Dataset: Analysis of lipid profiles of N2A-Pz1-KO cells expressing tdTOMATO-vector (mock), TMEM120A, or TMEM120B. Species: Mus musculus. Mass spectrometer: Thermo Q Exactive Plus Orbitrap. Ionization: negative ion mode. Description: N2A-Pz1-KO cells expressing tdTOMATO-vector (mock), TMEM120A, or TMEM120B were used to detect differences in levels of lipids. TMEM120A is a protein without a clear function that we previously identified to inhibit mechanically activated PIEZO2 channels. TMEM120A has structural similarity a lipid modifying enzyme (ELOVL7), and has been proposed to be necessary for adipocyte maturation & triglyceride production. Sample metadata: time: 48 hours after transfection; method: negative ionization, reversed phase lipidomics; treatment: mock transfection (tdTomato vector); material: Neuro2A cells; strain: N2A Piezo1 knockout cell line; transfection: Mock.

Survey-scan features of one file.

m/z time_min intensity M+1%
460.3298 13.86 5.5e4 -
239.0938 13.86 5.2e4 -
847.5862 13.87 2.8e5 -
820.5646 13.87 2.6e5 -
817.5597 13.87 2.2e5 -
914.6132 13.87 8.1e4 -
279.1634 13.87 7.3e4 -
465.0087 13.87 6.9e4 -
702.5183 13.87 6.8e4 -
598.5417 13.88 2.3e5 -
872.5454 13.88 1.8e5 65
966.2237 13.88 1.0e5 -
591.5719 13.88 7.7e4 -
755.5602 13.88 7.7e4 -
207.0121 13.88 7.5e4 -
598.4768 13.88 6.8e4 -
517.4064 13.88 5.9e4 -
704.5250 13.88 5.1e4 -
663.6292 13.89 2.6e5 -
610.5417 13.89 2.6e5 35
846.3433 13.89 1.1e5 -
763.4668 13.89 6.7e4 -
227.0925 13.89 6.0e4 -
895.6293 13.90 4.1e5 -
598.5160 13.90 1.8e5 54
661.5172 13.90 6.8e4 -
824.5432 13.91 3.6e5 53
816.5566 13.91 3.5e5 -
266.1511 13.91 3.1e5 -
326.1875 13.91 2.5e5 -
571.4972 13.91 1.9e5 -
597.4733 13.91 1.4e5 -
380.3613 13.91 8.5e4 -
474.4031 13.91 5.9e4 -
227.1289 13.91 4.8e4 -
340.2030 13.92 2.2e5 -
509.4570 13.92 1.4e5 -
467.4103 13.92 1.2e5 -
754.5558 13.92 1.0e5 -
256.2396 13.92 6.5e4 -
664.6325 13.92 1.2e5 -
298.1561 13.92 1.2e5 -
454.2960 13.92 9.7e4 -
530.4502 13.92 9.0e4 -
215.0924 13.92 7.5e4 -
270.2519 13.92 6.5e4 -
765.8671 13.92 5.6e4 -
808.5924 13.93 1.5e5 -
1165.7671 13.93 1.0e5 -
327.1800 13.93 6.5e4 -
225.1496 13.93 5.0e4 -
791.6026 13.94 3.5e5 -
488.3823 13.94 3.4e5 -
831.6139 13.94 3.3e5 -
849.5483 13.94 2.1e5 -
755.5450 13.94 1.9e5 -
817.6167 13.94 1.5e5 -
857.6313 13.94 1.4e5 -
899.6505 13.94 8.4e4 -
572.5006 13.94 7.2e4 -
253.1445 13.94 7.2e4 -
529.4468 13.95 2.8e5 -
738.5448 13.95 1.7e5 53
595.3868 13.95 1.1e5 -
954.1751 13.95 5.8e4 -
780.5719 13.96 3.0e5 76
819.6496 13.96 2.2e5 -
874.5601 13.96 1.4e5 89
808.6263 13.96 1.3e5 -
267.1601 13.96 6.6e4 -
569.5262 13.96 4.8e4 -
882.6254 13.97 1.4e5 -
714.5450 13.97 1.4e5 -
781.5593 13.97 1.3e5 -
952.6292 13.97 1.2e5 -
968.6224 13.97 6.4e4 -
730.5752 13.98 1.6e5 57
624.4926 13.98 8.7e4 -
255.1601 13.98 7.1e4 -
905.6505 13.98 6.0e4 -
807.5877 13.98 3.1e5 -
633.6191 13.98 2.3e5 53
1114.5239 13.98 1.2e5 -
667.5149 13.98 7.3e4 -
810.5306 13.98 5.7e4 -
297.2798 13.98 5.3e4 -
904.2891 13.99 2.0e5 -
898.2633 13.99 1.5e5 -
784.5494 13.99 1.4e5 -
587.5195 13.99 1.2e5 -
499.3636 13.99 1.1e5 -
879.6342 13.99 1.0e5 -
1142.5547 13.99 1.0e5 -
645.5574 13.99 7.5e4 -
1192.7856 13.99 7.2e4 -
787.5353 13.99 6.6e4 -
912.6336 14.00 2.6e5 58
559.4975 14.00 2.3e5 46
705.5545 14.00 1.8e5 -
623.0145 14.00 1.5e5 -
732.5465 14.00 1.1e5 -
796.5661 14.00 1.1e5 -
689.5505 14.00 7.7e4 -
832.3250 14.00 7.2e4 -
527.4464 14.01 1.9e5 -
815.6463 14.01 1.5e5 -
472.3861 14.01 1.3e5 -
1112.9598 14.01 1.2e5 90
700.4834 14.01 5.6e4 -
867.6554 14.01 5.2e4 -
605.4783 14.02 2.5e5 -
878.6303 14.02 1.6e5 -
623.4893 14.02 1.6e5 -
905.2928 14.02 9.6e4 -
327.1802 14.02 9.4e4 -
764.5628 14.02 8.1e4 -
673.4827 14.02 6.6e4 -
315.2538 14.02 5.6e4 -
429.3756 14.03 3.1e5 37
585.5484 14.03 2.2e5 -
902.6136 14.03 2.0e5 49
427.3792 14.03 1.5e5 -
892.6461 14.03 1.2e5 -
450.3643 14.03 1.0e5 -
463.3458 14.03 1.0e5 -
772.5829 14.03 8.6e4 -
673.5061 14.03 8.4e4 -
621.4736 14.03 8.2e4 -
1115.5268 14.03 7.8e4 -
489.3944 14.03 7.4e4 -
932.6406 14.03 5.7e4 -
586.5161 14.04 2.3e5 -
814.6432 14.04 2.1e5 -
780.5552 14.04 1.8e5 -
460.3300 14.04 7.2e4 -
477.0272 14.04 5.4e4 -
267.1601 14.04 5.2e4 -
606.4816 14.05 1.2e5 -
847.4066 14.05 5.3e4 -
201.1132 14.05 5.2e4 -
850.6049 14.05 2.6e5 30
473.3824 14.05 2.5e5 34
819.5763 14.05 1.5e5 -
436.4239 14.05 8.3e4 -
720.5465 14.05 8.0e4 -
449.3611 14.06 3.1e5 -
1154.9691 14.06 1.6e5 56
1010.6321 14.06 7.2e4 -
772.5888 14.07 1.6e5 -
651.9120 14.07 1.0e5 -
293.1757 14.07 7.8e4 -
802.5628 14.07 6.6e4 -
556.5392 14.07 6.5e4 -
445.3702 14.07 6.2e4 -
427.0536 14.07 4.8e4 -
201.0768 14.07 4.7e4 -
792.6148 14.08 2.4e5 62
659.5465 14.08 2.3e5 46
773.5756 14.08 1.4e5 -
901.6010 14.08 6.4e4 -
256.2396 14.08 4.9e4 -
555.4625 14.08 4.8e4 -
756.5575 14.09 3.6e5 -
909.6444 14.09 3.2e5 -
626.5637 14.09 1.9e5 -
920.6412 14.09 1.6e5 -
428.3795 14.09 8.1e4 -
756.5872 14.09 6.0e4 -
343.0877 14.09 5.1e4 -
870.6815 14.10 3.9e5 -
818.5731 14.10 2.2e5 -
233.1547 14.10 1.4e5 -
731.5690 14.10 1.3e5 -
1191.7816 14.10 8.9e4 -
839.5668 14.10 5.0e4 -
473.2824 14.11 2.0e5 -
555.5359 14.11 1.8e5 -
602.5093 14.11 9.8e4 -
773.5910 14.11 8.6e4 -
962.6725 14.11 7.2e4 -
1021.3053 14.11 6.1e4 -
719.5444 14.11 2.9e5 -
757.5610 14.11 2.7e5 -
435.4205 14.11 2.5e5 -
628.5356 14.11 1.3e5 -
542.4896 14.11 6.6e4 -
845.8412 14.11 6.4e4 -
211.1339 14.11 6.3e4 -
564.5256 14.11 5.8e4 -
867.5969 14.11 5.1e4 -
823.5839 14.12 2.9e5 -
824.5773 14.12 1.4e5 -
403.3347 14.12 9.4e4 -
828.5654 14.12 7.8e4 -
528.4498 14.12 6.4e4 -
1021.2728 14.13 3.7e5 52
649.5046 14.13 1.3e5 -
1081.3188 14.13 9.6e4 -
555.3843 14.13 9.0e4 -
773.5916 14.13 8.1e4 -
